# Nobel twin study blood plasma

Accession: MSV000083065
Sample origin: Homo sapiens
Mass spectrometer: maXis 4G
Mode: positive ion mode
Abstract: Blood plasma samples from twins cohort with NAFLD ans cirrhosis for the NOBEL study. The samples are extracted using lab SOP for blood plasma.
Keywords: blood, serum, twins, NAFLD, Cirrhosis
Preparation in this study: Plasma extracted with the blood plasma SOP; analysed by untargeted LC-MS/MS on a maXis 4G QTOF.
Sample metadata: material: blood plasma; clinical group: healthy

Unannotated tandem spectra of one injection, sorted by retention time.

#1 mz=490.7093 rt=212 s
490.7083: 100; 286.0735: 21; 432.8018: 19; 302.2847: 19; 469.9237: 16; 257.1598: 15; 450.2561: 14; 328.0297: 14; 232.0266: 14; 233.1447: 14; 241.0616: 14; 262.1753: 14; 320.1198: 13; 171.0298: 13; 285.1175: 13; 253.1625: 13; 311.0816: 13; 198.0886: 12; 315.9318: 12; 434.0538: 12; 331.2192: 11; 338.7598: 11; 188.0402: 11; 305.0230: 11; 389.1829: 11; 174.8955: 10; 327.1423: 10; 360.9617: 10; 420.0674: 10; 209.0457: 9; 384.1057: 9; 390.1254: 9; 393.1973: 9; 149.0972: 9; 195.1186: 9; 86.0983: 9

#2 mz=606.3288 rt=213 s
606.3283: 100; 566.3000: 24; 159.0927: 21; 86.0947: 20; 531.7803: 20; 541.2739: 20; 407.2581: 19; 225.1666: 18; 173.1281: 17; 245.1928: 17; 604.7187: 17; 473.1890: 14; 274.1687: 14; 396.2050: 14; 227.1248: 14; 427.0200: 14; 456.2545: 14; 475.0351: 14; 526.8135: 14; 180.9651: 13; 143.0736: 13; 156.9294: 13; 270.1814: 12; 538.2986: 12; 431.5165: 12; 297.0537: 12; 348.9798: 12; 588.0230: 12; 117.0615: 11; 293.1403: 11; 341.1763: 11; 529.0917: 11; 144.1134: 11; 497.0825: 11; 590.0132: 11; 426.7345: 11

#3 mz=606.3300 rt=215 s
606.3283: 100; 86.0965: 17; 361.6921: 16; 159.0925: 13; 130.0646: 11; 539.5775: 11; 245.1871: 11; 475.2246: 10; 193.9996: 8; 252.1015: 8; 500.2673: 8; 557.2479: 8; 135.1210: 8; 333.2069: 8; 556.5357: 7; 603.7742: 7; 408.2499: 7; 211.9836: 7; 84.0438: 7; 155.0784: 7; 257.1450: 7; 598.0462: 7; 323.0095: 7; 590.5093: 7; 188.0105: 7; 204.1287: 7; 309.1790: 7; 160.0985: 6; 578.2680: 6; 603.6302: 6; 322.0010: 6; 372.2169: 6; 593.3361: 6; 84.0795: 6; 132.0818: 6; 373.6527: 6

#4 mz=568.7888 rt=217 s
539.9216: 100; 539.5866: 87; 540.2546: 50; 542.3091: 41; 488.2271: 39; 263.1390: 31; 213.0858: 30; 86.0951: 25; 155.0829: 24; 314.2038: 24; 227.1117: 23; 540.5881: 22; 110.0706: 20; 185.0898: 20; 488.8986: 18; 466.2327: 18; 310.1405: 16; 372.1955: 15; 492.2326: 14; 421.1785: 10; 127.0852: 10; 171.1113: 10; 355.1666: 10; 543.3098: 10; 209.1023: 10; 489.2338: 10; 367.1644: 9; 314.7021: 9; 488.5668: 9; 328.2004: 9; 405.2327: 9; 514.3127: 9; 533.5838: 9; 552.2762: 9; 195.0767: 8; 482.5584: 8

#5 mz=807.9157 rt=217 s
807.9040: 100; 415.0014: 39; 675.1718: 37; 712.1362: 34; 524.7477: 33; 311.1420: 31; 185.0873: 30; 371.0068: 30; 512.5892: 30; 186.1166: 28; 424.9189: 27; 239.1228: 27; 671.2889: 27; 728.5076: 27; 115.0874: 26; 123.0436: 26; 375.0925: 26; 758.0429: 26; 597.1431: 25; 759.3466: 25; 449.0860: 25; 590.2524: 25; 181.1030: 24; 729.0429: 24; 790.3196: 24; 315.1656: 23; 717.8646: 23; 266.1255: 23; 404.9253: 23; 559.1797: 23; 645.1825: 23; 705.2686: 23; 342.9172: 22; 384.0620: 22; 591.8922: 22; 84.0794: 21

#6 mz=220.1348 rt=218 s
203.1102: 100; 125.0979: 47; 179.0058: 27; 204.0807: 25; 204.1138: 23; 131.0022: 20; 143.1115: 17; 196.0346: 16; 160.9889: 15; 146.0309: 14; 159.9453: 14; 80.9843: 14; 83.0833: 13; 133.0341: 13; 161.1040: 13; 173.9940: 13; 116.9943: 13; 173.0695: 13; 97.0991: 12; 201.0474: 12; 146.9948: 11; 220.1322: 11; 119.9518: 9; 191.0279: 8; 145.0646: 8; 167.0199: 6; 178.9822: 5

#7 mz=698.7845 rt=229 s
120.0786: 100; 177.0878: 29; 160.0768: 20; 215.0656: 20; 395.1267: 18; 572.8551: 18; 659.8271: 17; 150.0603: 17; 325.0930: 17; 382.1679: 16; 537.7195: 15; 695.8449: 15; 696.0824: 15; 433.8823: 15; 611.0538: 15; 569.6452: 14; 215.0951: 13; 150.0187: 13; 356.9895: 13; 448.9425: 13; 663.1717: 12; 287.2069: 12; 416.1259: 12; 533.7864: 12; 262.0956: 12; 371.8340: 12; 579.4966: 12; 293.9634: 11; 236.1195: 11; 273.0296: 11; 358.0692: 11; 655.2216: 11; 251.1628: 11; 363.0790: 11; 475.9265: 11; 509.2631: 11

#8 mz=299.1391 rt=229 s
299.1422: 100; 118.0861: 17; 226.1134: 16; 255.1086: 14; 257.1346: 13; 240.1225: 12; 197.1050: 11; 283.1017: 11; 283.2614: 11; 174.9821: 11; 178.9639: 10; 212.8754: 10; 212.0851: 10; 224.1031: 10; 238.0015: 10; 123.1173: 9; 184.0469: 9; 212.1317: 9; 200.0656: 9; 244.1063: 9; 280.1816: 9; 167.0853: 8; 205.1270: 8; 248.9750: 8; 127.0769: 8; 195.1059: 8; 133.0874: 8; 170.0920: 8; 169.0511: 7; 138.0468: 7; 198.1080: 7; 281.1422: 7; 226.1467: 7; 247.2356: 7; 271.1458: 7; 229.0768: 7

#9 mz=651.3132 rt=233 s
651.3177: 100; 155.0812: 58; 263.1374: 41; 185.0925: 28; 127.0873: 18; 361.1844: 16; 527.2992: 14; 570.8899: 14; 374.1473: 13; 116.8678: 13; 350.0575: 13; 537.0219: 13; 630.6993: 12; 259.8697: 11; 368.1849: 11; 544.7634: 11; 545.5534: 11; 243.1565: 11; 292.1204: 11; 568.1803: 11; 149.0629: 11; 208.1093: 11; 226.1604: 11; 270.1080: 11; 319.1148: 11; 302.1389: 10; 416.9339: 10; 498.2523: 10; 587.9547: 10; 184.0680: 9; 209.1006: 9; 264.1385: 9; 299.1037: 9; 317.3839: 9; 342.1053: 9; 612.7774: 9

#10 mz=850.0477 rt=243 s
808.0094: 100; 809.0115: 34; 385.1408: 33; 187.1403: 32; 850.0547: 31; 457.2639: 28; 585.2692: 26; 233.1585: 20; 843.6179: 19; 471.1856: 19; 343.1343: 19; 691.8415: 18; 744.0654: 18; 810.0107: 18; 359.9441: 17; 301.1175: 17; 569.7700: 17; 250.9113: 16; 469.9763: 16; 165.9436: 16; 159.0885: 15; 344.1821: 15; 737.1727: 15; 844.7534: 15; 342.8481: 14; 667.5229: 14; 807.8568: 14; 167.0835: 14; 311.1336: 14; 324.1472: 14; 324.9269: 14; 411.2321: 14; 639.2024: 14; 641.7897: 14; 210.1248: 14; 400.4211: 14

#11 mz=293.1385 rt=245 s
293.1394: 100; 227.1163: 55; 255.1153: 28; 279.1437: 27; 286.1335: 24; 284.1422: 21; 199.1220: 21; 213.0992: 21; 285.1276: 20; 255.1551: 20; 253.1291: 18; 184.0962: 18; 267.1126: 18; 225.1046: 17; 181.0870: 17; 224.1032: 16; 254.1095: 15; 287.1375: 15; 291.2348: 15; 211.0876: 14; 212.0918: 13; 258.1253: 13; 144.0802: 12; 183.0911: 12; 241.1380: 12; 213.1309: 12; 197.1064: 12; 280.1433: 12; 240.1180: 11; 157.0252: 11; 198.1151: 11; 143.0740: 11; 283.1386: 10; 209.0800: 10; 199.0810: 10; 288.1388: 10

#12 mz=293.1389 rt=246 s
293.1404: 100; 225.1029: 64; 287.1392: 37; 199.1224: 36; 286.1284: 32; 284.1307: 31; 279.1445: 27; 212.0928: 25; 227.1151: 19; 213.0978: 17; 198.0738: 16; 285.1199: 15; 197.1057: 15; 185.1075: 14; 223.1105: 14; 273.1342: 13; 168.0776: 13; 241.1267: 13; 254.1222: 12; 182.0929: 11; 212.1311: 11; 205.0090: 9; 199.0979: 9; 178.0844: 9; 246.1098: 9; 258.1378: 9; 270.1474: 9; 115.0541: 8; 251.0108: 8; 144.0811: 8; 200.1235: 8; 285.0820: 8; 211.0870: 8; 118.0625: 8; 158.0885: 8; 179.0910: 8

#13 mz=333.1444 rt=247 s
301.1191: 100; 255.1112: 79; 283.1078: 72; 333.1462: 69; 241.0963: 43; 302.1221: 25; 315.1336: 19; 227.1165: 17; 212.0920: 15; 215.1200: 15; 190.0863: 14; 213.1016: 14; 284.1124: 13; 231.1146: 12; 240.0907: 11; 136.0742: 11; 256.1156: 9; 148.0739: 8; 233.1293: 8; 217.1025: 8; 316.1397: 7; 331.2350: 7; 291.1342: 6; 273.1170: 6; 195.0688: 6; 138.0521: 6; 232.1202: 6; 199.0965: 6; 228.0978: 5; 188.1082: 5; 169.0792: 5; 183.0882: 5; 199.0854: 5; 174.0859: 5; 287.1365: 5; 214.1078: 5

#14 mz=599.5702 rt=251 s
255.1114: 100; 301.1263: 47; 301.1579: 35; 546.2808: 32; 425.8582: 26; 546.0968: 26; 197.1025: 25; 302.1195: 25; 546.0298: 24; 416.9428: 20; 83.0225: 19; 213.0386: 19; 300.1544: 19; 228.1373: 18; 238.9267: 18; 213.1034: 18; 282.0794: 18; 375.1050: 18; 401.9901: 18; 202.1086: 17; 509.3214: 17; 164.0723: 16; 184.0677: 16; 239.1050: 16; 286.1262: 16; 306.1355: 16; 443.1571: 16; 595.0579: 16; 228.1130: 16; 437.9975: 16; 86.1054: 15; 142.1130: 15; 172.9850: 15; 266.8262: 15; 468.1794: 15; 190.1318: 15

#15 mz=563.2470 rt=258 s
563.2516: 100; 387.2182: 90; 388.2167: 31; 199.0212: 31; 147.1181: 24; 494.1996: 24; 405.2268: 23; 349.2413: 21; 421.2665: 18; 513.2524: 18; 389.2207: 16; 393.0324: 16; 217.1117: 15; 487.4238: 15; 516.5651: 15; 118.0813: 14; 395.2238: 14; 397.1526: 13; 236.0698: 13; 507.2117: 13; 237.1740: 12; 429.2198: 12; 250.1190: 12; 253.1588: 12; 141.0226: 12; 153.0550: 12; 291.0901: 12; 150.1391: 11; 220.8537: 11; 298.9598: 11; 371.1474: 11; 545.1361: 11; 169.1035: 11; 392.1290: 11; 360.9914: 10; 82.9419: 10

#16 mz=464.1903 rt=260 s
288.1633: 100; 464.1971: 57; 203.0688: 46; 357.2385: 20; 190.0806: 18; 210.8597: 17; 263.1126: 16; 256.9962: 15; 368.1018: 15; 107.0842: 14; 115.0483: 14; 291.8697: 14; 255.0549: 13; 258.0285: 12; 292.0574: 12; 337.0961: 12; 160.0488: 12; 315.1497: 12; 388.0304: 12; 388.8972: 12; 204.0802: 12; 403.0882: 12; 461.2392: 12; 461.2888: 12; 91.0630: 11; 313.2005: 11; 122.0919: 11; 372.1235: 11; 407.9556: 11; 174.9161: 11; 190.9499: 11; 217.9632: 11; 289.1587: 11; 393.1257: 11; 281.0731: 10; 401.0179: 10

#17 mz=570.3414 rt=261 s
570.3418: 100; 184.0742: 58; 104.1055: 37; 124.9983: 26; 540.2592: 16; 185.0764: 16; 124.0899: 13; 271.1401: 13; 301.1401: 13; 553.3205: 13; 415.2335: 12; 194.0237: 12; 332.9488: 11; 291.0905: 11; 408.1014: 11; 568.2651: 10; 173.0915: 10; 297.1620: 10; 299.1454: 10; 375.1004: 10; 468.1454: 10; 516.3246: 10; 104.0865: 10; 158.0125: 10; 165.0920: 10; 426.1423: 10; 193.1299: 10; 195.0830: 10; 552.3181: 9; 131.0000: 9; 245.0012: 9; 284.9607: 9; 412.2053: 9; 176.9172: 8; 215.1463: 8; 315.1278: 8

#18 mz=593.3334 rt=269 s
343.1646: 100; 344.1717: 90; 591.3163: 89; 593.3352: 78; 164.0698: 19; 345.1774: 17; 325.1552: 14; 466.2285: 12; 468.2440: 11; 211.1239: 11; 184.0717: 11; 286.1613: 10; 271.1428: 8; 270.1370: 8; 239.1500: 7; 212.1296: 6; 467.2469: 5; 591.2402: 5; 226.1396: 5; 323.1021: 5; 353.1844: 5; 130.9993: 4; 238.1491: 4; 213.1319: 4; 445.0467: 4; 125.0018: 4; 466.0062: 4; 285.1597: 4; 368.9637: 4; 401.1285: 4; 180.1019: 4; 195.1025: 4; 252.1647: 4; 480.0383: 4; 514.2503: 4; 279.1452: 4

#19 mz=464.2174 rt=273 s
464.2214: 100; 297.1227: 65; 251.1146: 21; 316.1416: 20; 147.1168: 20; 332.1821: 17; 238.1072: 17; 209.1102: 16; 462.2109: 15; 404.1999: 14; 271.1425: 13; 177.0474: 12; 89.9389: 12; 243.1759: 12; 318.1612: 12; 239.0020: 11; 273.1169: 11; 302.1223: 11; 425.1022: 11; 232.9615: 11; 371.2469: 11; 146.0928: 10; 286.0558: 10; 300.1355: 10; 417.3501: 10; 272.1148: 10; 298.1374: 10; 405.1821: 10; 314.9232: 9; 381.9597: 9; 425.2625: 9; 131.0695: 9; 218.0790: 9; 279.1011: 9; 193.0236: 9; 261.0059: 9

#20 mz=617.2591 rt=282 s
540.0060: 100; 229.9227: 82; 184.0697: 79; 104.1046: 76; 274.9323: 47; 480.2189: 44; 210.9191: 41; 393.9788: 41; 299.1023: 37; 353.9459: 35; 290.9223: 35; 269.9381: 32; 248.9749: 31; 450.2065: 28; 453.0719: 28; 550.2116: 28; 314.8505: 26; 181.9678: 26; 284.1102: 26; 558.0265: 26; 246.9251: 25; 212.9118: 24; 268.9213: 24; 190.1735: 24; 455.9806: 24; 329.9580: 23; 279.0829: 23; 189.9398: 22; 256.0165: 22; 429.0307: 22; 186.9638: 22; 288.1635: 22; 476.2514: 22; 168.0026: 21; 273.2182: 21; 315.1389: 21

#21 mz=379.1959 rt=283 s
379.1982: 100; 339.2309: 58; 281.2247: 47; 133.1030: 43; 161.1339: 37; 137.1336: 31; 282.2309: 28; 205.0828: 27; 95.0879: 22; 212.1564: 19; 266.1170: 19; 377.2405: 19; 238.1756: 17; 323.2250: 16; 152.0719: 16; 339.1704: 16; 138.1339: 16; 343.1653: 16; 256.8239: 15; 113.0993: 15; 258.9136: 14; 262.0554: 14; 151.0411: 14; 157.0815: 14; 142.9349: 13; 149.1259: 13; 283.0974: 13; 299.2253: 13; 331.2193: 13; 355.2015: 13; 118.0791: 13; 157.0957: 13; 317.1622: 13; 187.9522: 13; 235.1236: 13; 303.6745: 13

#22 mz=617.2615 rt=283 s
539.9995: 100; 184.0710: 54; 480.2079: 48; 243.9382: 48; 478.1972: 39; 349.9678: 38; 476.0004: 37; 104.1055: 36; 580.3070: 30; 617.2638: 29; 289.9458: 25; 248.9180: 25; 299.1403: 25; 311.9438: 24; 255.2183: 24; 584.2559: 23; 331.9456: 23; 285.1205: 22; 449.2012: 22; 543.7404: 22; 400.9724: 21; 395.0292: 20; 518.3214: 20; 490.1743: 20; 290.9303: 20; 472.9838: 20; 110.0715: 19; 254.8709: 19; 450.1971: 19; 352.9562: 19; 413.9780: 19; 187.1088: 18; 261.0797: 18; 265.9389: 18; 393.9739: 18; 477.0673: 18

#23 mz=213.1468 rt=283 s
213.1445: 100; 182.1306: 29; 153.0880: 27; 122.0296: 25; 161.0900: 21; 131.9294: 19; 171.0307: 19; 196.0893: 18; 96.0431: 16; 152.1011: 16; 108.9870: 15; 144.0003: 15; 166.0729: 15; 133.0343: 14; 172.9531: 14; 83.0210: 13; 196.9228: 12; 123.0803: 11; 196.0050: 11; 82.9436: 9; 82.0696: 5

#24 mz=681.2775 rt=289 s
299.1383: 100; 429.1667: 60; 285.1228: 22; 300.1414: 14; 323.1415: 13; 271.1447: 11; 430.1643: 11; 284.1264: 9; 152.0736: 9; 227.1138: 8; 369.1415: 7; 211.1239: 7; 281.1271: 7; 239.1088: 6; 225.1072: 6; 258.1103: 6; 315.1054: 5; 175.0079: 5; 512.2037: 5; 185.1076: 5; 207.0958: 5; 223.0820: 5; 256.0910: 5; 492.2666: 5; 270.1348: 4; 360.1046: 4; 382.1409: 4; 393.1473: 4; 445.0408: 4; 110.0597: 4; 211.0858: 4; 237.1575: 4; 289.1308: 4; 466.9940: 4; 573.5596: 4; 132.1037: 4

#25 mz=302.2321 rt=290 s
302.2337: 100; 85.0267: 44; 243.1602: 19; 283.0839: 10; 284.2404: 9; 300.1436: 8; 155.1115: 8; 268.8212: 7; 161.0141: 7; 141.1277: 7; 129.0613: 6; 186.1241: 6; 211.9832: 6; 281.0421: 6; 160.8983: 6; 199.1252: 6; 253.2195: 6; 129.0755: 5; 155.0591: 5; 169.0836: 5; 123.0793: 5; 210.9180: 5; 249.0868: 5; 107.0500: 5; 144.1067: 5; 175.1466: 5; 300.1964: 5; 185.0447: 4; 226.1085: 4; 256.1743: 4; 170.0381: 4; 189.0449: 4; 131.9206: 4; 160.9382: 4; 203.0289: 4; 237.0767: 4

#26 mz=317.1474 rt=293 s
299.1388: 100; 227.1204: 19; 300.1390: 13; 255.1110: 12; 199.1207: 11; 241.0892: 10; 300.1601: 9; 170.0910: 9; 317.1458: 8; 283.1066: 8; 225.1007: 8; 177.0289: 7; 184.0751: 7; 212.1250: 6; 198.1154: 6; 253.1440: 6; 162.0044: 6; 185.1051: 6; 196.0894: 6; 298.1354: 6; 196.1045: 6; 215.0053: 5; 309.1336: 5; 315.1171: 5; 145.0818: 5; 133.0117: 5; 251.1117: 5; 128.0492: 5; 189.0800: 5; 79.0521: 4; 210.9834: 4; 107.0514: 4; 206.0826: 4; 146.0535: 4; 224.1050: 4; 143.0692: 4

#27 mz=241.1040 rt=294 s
241.1048: 100; 239.1263: 13; 101.9791: 12; 105.0688: 12; 141.0611: 11; 93.0837: 10; 144.0876: 10; 134.9417: 9; 183.9588: 8; 97.9941: 8; 141.9619: 8; 237.0240: 8; 138.9930: 8; 163.2137: 8; 174.1110: 8; 189.0780: 8; 239.0557: 7; 181.0718: 6; 138.9518: 6; 136.9881: 5

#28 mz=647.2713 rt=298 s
647.2724: 100; 299.1388: 63; 313.1192: 48; 271.1045: 25; 329.1519: 23; 629.2680: 23; 331.1248: 21; 253.0943: 19; 283.1120: 18; 255.1119: 16; 301.1231: 15; 281.0880: 14; 242.1094: 14; 287.1396: 13; 210.0865: 12; 631.2474: 12; 213.1022: 12; 198.0905: 11; 630.2665: 11; 183.0935: 10; 314.1264: 10; 281.1290: 9; 299.0981: 9; 418.9808: 8; 440.1599: 8; 292.8559: 8; 442.2700: 8; 284.1118: 8; 330.1505: 8; 537.2130: 8; 239.1218: 8; 287.0530: 8; 387.9595: 8; 432.9715: 8; 575.2976: 8; 231.1245: 7

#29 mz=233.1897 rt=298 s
233.1931: 100; 217.1588: 17; 214.0290: 17; 168.0368: 11; 84.9634: 10; 116.0168: 10; 97.0622: 9; 142.0811: 9; 109.9948: 9; 171.1396: 9; 214.8297: 9; 99.0828: 8; 214.9126: 8; 161.0091: 7; 144.9817: 7; 190.0045: 6; 210.1901: 6; 147.0822: 5; 161.0928: 5; 217.1250: 3

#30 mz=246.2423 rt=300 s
246.2435: 100; 228.2324: 11; 106.0867: 5; 139.0174: 4; 189.0516: 4; 97.0636: 3; 171.0057: 3; 200.9821: 3; 205.0105: 3; 176.1107: 3; 209.0609: 3; 229.2415: 3; 88.0699: 2; 192.1434: 2; 102.0921: 2; 103.0958: 2; 117.0713: 2; 138.0960: 2; 145.0637: 2; 159.1199: 2; 217.2285: 2; 187.9380: 2; 197.1170: 2; 217.0689: 2; 236.0827: 2; 202.2190: 1; 216.9975: 1; 203.2166: 1

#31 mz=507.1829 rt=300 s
443.1396: 100; 136.9221: 23; 154.9355: 21; 343.1272: 21; 444.1487: 21; 423.1030: 20; 113.9629: 18; 467.1677: 12; 407.1131: 12; 172.9388: 11; 195.9556: 11; 234.9453: 11; 425.1339: 11; 154.9878: 10; 299.1335: 10; 291.0754: 9; 363.1775: 9; 466.1485: 9; 464.1134: 9; 459.1037: 9; 441.1091: 9; 225.1052: 9; 327.1659: 9; 300.1475: 9; 345.1711: 9; 484.1660: 9; 461.1459: 8; 357.1181: 8; 485.1799: 7; 426.1371: 7; 131.9726: 7; 177.9569: 7; 463.1267: 7; 379.1460: 7; 193.9276: 7; 131.0356: 7

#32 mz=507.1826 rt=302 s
443.1418: 100; 309.1564: 21; 136.9183: 17; 461.1503: 17; 343.1368: 16; 113.9636: 16; 407.1144: 16; 154.9884: 16; 177.1266: 15; 464.1219: 15; 425.1291: 14; 345.1748: 13; 327.1581: 13; 193.9216: 11; 154.9330: 11; 195.9585: 11; 341.1437: 11; 484.1728: 11; 205.1080: 10; 230.9874: 9; 232.9765: 9; 293.1868: 9; 344.1396: 8; 177.0004: 8; 409.1336: 8; 270.1775: 7; 465.1281: 7; 211.9324: 7; 503.1772: 7; 172.9420: 7; 214.9702: 7; 299.2367: 7; 331.1884: 7; 213.0177: 7; 384.1447: 7; 460.1117: 7

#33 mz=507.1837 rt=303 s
443.1396: 100; 343.1329: 62; 484.1718: 46; 407.1206: 39; 136.9229: 35; 425.1261: 27; 459.1098: 26; 154.9293: 25; 234.9476: 20; 363.1844: 20; 423.0878: 19; 502.1741: 19; 172.9400: 17; 442.1110: 17; 444.1404: 16; 195.9595: 15; 503.1576: 15; 229.9409: 15; 459.1404: 14; 253.1954: 13; 464.1198: 13; 441.1068: 13; 445.1464: 13; 461.1453: 12; 212.9415: 12; 328.1639: 12; 347.1697: 12; 465.1259: 12; 319.1900: 12; 485.1594: 11; 159.1126: 11; 309.1530: 11; 384.1665: 11; 449.2588: 11; 276.9984: 10; 486.1914: 10

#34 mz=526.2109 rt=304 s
443.1425: 100; 154.9328: 38; 136.9209: 25; 407.1147: 23; 503.1736: 22; 425.1254: 21; 466.1560: 18; 327.1689: 17; 271.2080: 15; 507.1736: 15; 444.1326: 14; 502.1724: 14; 484.1650: 12; 363.1811: 11; 157.1004: 10; 343.1350: 9; 177.1197: 9; 376.2457: 8; 274.9966: 8; 440.1147: 8; 116.9999: 8; 76.0370: 7; 394.2596: 7; 299.2196: 7; 311.1317: 7; 232.9741: 7; 325.1263: 7; 486.1566: 7; 129.0519: 6; 209.1335: 6; 450.1492: 6; 177.9393: 6; 198.9450: 6; 346.1713: 6; 461.1439: 6; 408.1144: 6

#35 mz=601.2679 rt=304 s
299.1379: 100; 601.2685: 85; 285.1236: 56; 271.1047: 45; 303.1388: 40; 171.1177: 31; 104.1076: 29; 213.1453: 26; 271.2045: 26; 258.9720: 25; 531.1706: 25; 583.2487: 25; 184.0773: 24; 300.1472: 24; 223.2514: 23; 265.1261: 23; 253.1385: 22; 298.2749: 22; 534.7019: 21; 256.1592: 20; 267.1178: 20; 581.2515: 20; 135.0673: 19; 216.1166: 19; 271.1483: 19; 224.0982: 18; 421.1033: 18; 521.2489: 18; 412.1535: 18; 413.1367: 18; 287.1471: 17; 515.1571: 17; 172.9414: 16; 309.9521: 16; 177.0215: 16; 239.0782: 16

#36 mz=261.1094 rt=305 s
261.1125: 100; 131.0016: 10; 158.9493: 10; 148.1171: 10; 214.2179: 9; 95.0847: 9; 244.1013: 9; 251.0453: 9; 124.0874: 8; 123.0802: 8; 243.0877: 7; 141.9406: 7; 217.1224: 6; 252.1225: 5

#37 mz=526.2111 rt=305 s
443.1420: 100; 425.1278: 28; 466.1657: 28; 136.9205: 22; 444.1435: 21; 426.1316: 20; 177.9516: 18; 484.1678: 17; 172.9435: 15; 461.1644: 15; 507.1768: 12; 363.1835: 12; 245.1081: 11; 274.1021: 11; 195.9554: 10; 111.0797: 10; 158.9052: 10; 230.9367: 10; 245.1847: 10; 345.1738: 10; 154.9015: 9; 212.2065: 9; 235.9866: 8; 347.1795: 8; 226.1435: 8; 309.1624: 8; 345.6912: 8; 407.1238: 8; 253.1978: 8; 351.2528: 8; 465.1387: 8; 486.1825: 8; 507.5013: 8; 326.0511: 8; 267.1771: 7; 367.8954: 7

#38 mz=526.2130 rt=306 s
443.1419: 100; 154.9308: 43; 425.1273: 43; 444.1505: 28; 484.1724: 25; 407.1213: 24; 345.1816: 24; 213.9630: 23; 363.1888: 22; 253.1979: 21; 426.1403: 20; 270.9926: 19; 485.1705: 19; 190.9626: 19; 346.1708: 19; 148.0746: 18; 502.1689: 18; 136.9191: 17; 461.1539: 17; 287.1614: 17; 347.1888: 17; 524.2882: 16; 241.1419: 16; 131.9771: 15; 221.2009: 15; 400.2151: 15; 140.9165: 15; 197.0604: 14; 225.2373: 13; 327.1686: 13; 255.1417: 13; 262.2573: 13; 271.0916: 13; 310.1455: 13; 355.0856: 13; 511.2353: 12

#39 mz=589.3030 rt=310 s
184.0742: 100; 589.2954: 61; 464.2184: 53; 466.2289: 48; 104.1047: 39; 333.1814: 26; 86.0939: 26; 220.0996: 21; 366.0718: 21; 99.9865: 21; 279.1256: 21; 303.1648: 21; 575.3179: 21; 125.0827: 20; 469.0824: 19; 248.9387: 19; 255.9933: 19; 415.1513: 19; 320.1745: 18; 96.0438: 17; 246.9785: 17; 332.1656: 17; 352.9891: 17; 199.1068: 17; 279.9926: 17; 447.0760: 17; 460.8514: 16; 98.9855: 16; 299.0603: 16; 192.1453: 16; 574.3190: 16; 93.0710: 15; 370.1795: 15; 465.1054: 15; 348.2093: 14; 541.2483: 14

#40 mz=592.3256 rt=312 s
184.0738: 100; 590.3114: 72; 299.1367: 55; 104.1078: 38; 166.0646: 27; 466.2319: 27; 465.2321: 23; 271.1421: 22; 125.0018: 22; 337.1633: 21; 401.1853: 20; 134.0555: 18; 246.9717: 18; 282.0445: 17; 302.9413: 17; 311.2280: 16; 345.0563: 16; 465.0094: 16; 131.0870: 15; 243.0739: 15; 346.1935: 15; 353.0090: 15; 356.1393: 15; 477.0844: 15; 105.0680: 15; 301.1007: 15; 215.1844: 14; 271.2072: 14; 333.1890: 14; 462.9548: 14; 572.2977: 14; 350.9846: 13; 391.1751: 13; 197.0665: 13; 369.1118: 13; 416.2420: 13
